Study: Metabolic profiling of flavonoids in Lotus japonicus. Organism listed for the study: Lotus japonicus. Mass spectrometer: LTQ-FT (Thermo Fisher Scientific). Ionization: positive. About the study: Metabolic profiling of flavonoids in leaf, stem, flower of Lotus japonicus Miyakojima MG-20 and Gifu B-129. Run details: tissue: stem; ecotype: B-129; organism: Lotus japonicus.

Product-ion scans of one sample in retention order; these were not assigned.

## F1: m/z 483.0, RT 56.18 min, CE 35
+++ (>30%): 439.9 / 441.0 / 441.9
++ (10-30%): 442.9
+ (<10%): 457.5 / 459.6

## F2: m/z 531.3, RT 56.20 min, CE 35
+++ (>30%): 297.0
++ (10-30%): 233.2 / 298.1
+ (<10%): 295.1 / 314.6

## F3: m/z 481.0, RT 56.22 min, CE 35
+++ (>30%): 440.0
++ (10-30%): 438.0 / 439.1 / 441.0
+ (<10%): 457.6

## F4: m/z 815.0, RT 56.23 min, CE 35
+++ (>30%): 437.9 / 440.0
++ (10-30%): 344.0 / 346.0 / 439.0 / 441.0 / 532.0 / 534.0
+ (<10%): 242.1 / 442.1 / 455.5 / 457.5 / 617.1 / 619.1

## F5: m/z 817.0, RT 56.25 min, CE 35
+++ (>30%): 437.9 / 440.0 / 441.9
++ (10-30%): 346.0 / 439.3 / 441.0 / 534.0
+ (<10%): 242.2 / 343.9 / 348.1 / 443.0 / 457.5 / 532.0 / 536.0 / 619.0

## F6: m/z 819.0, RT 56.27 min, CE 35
+++ (>30%): 440.0 / 442.0
++ (10-30%): 346.0 / 348.1 / 438.0 / 441.0 / 442.9 / 444.0 / 534.0 / 536.0
+ (<10%): 242.1 / 343.9 / 439.1 / 457.6 / 459.5 / 535.2 / 619.0 / 621.1

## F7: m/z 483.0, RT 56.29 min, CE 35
+++ (>30%): 440.0 / 441.0 / 442.0
++ (10-30%): 443.1
+ (<10%): 457.7 / 458.5 / 459.5

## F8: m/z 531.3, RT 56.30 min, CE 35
+++ (>30%): 297.1
++ (10-30%): 233.2 / 298.1
+ (<10%): 295.2 / 314.6

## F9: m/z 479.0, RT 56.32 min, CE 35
+++ (>30%): 438.0
++ (10-30%): 439.1
+ (<10%): 455.5

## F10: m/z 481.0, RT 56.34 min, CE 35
+++ (>30%): 438.0 / 440.0
++ (10-30%): 439.0 / 440.9
+ (<10%): 455.5 / 457.6

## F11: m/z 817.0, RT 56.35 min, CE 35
+++ (>30%): 438.0 / 440.0 / 442.0
++ (10-30%): 346.0 / 439.3 / 441.1 / 534.1
+ (<10%): 242.1 / 244.2 / 344.0 / 348.0 / 444.1 / 457.6 / 532.0 / 536.0 / 619.1

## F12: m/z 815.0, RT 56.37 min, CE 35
+++ (>30%): 438.0 / 440.0
++ (10-30%): 343.9 / 346.0 / 439.0 / 441.0 / 441.9 / 532.0 / 534.0
+ (<10%): 242.1 / 455.4 / 457.7 / 533.2 / 617.0 / 619.2
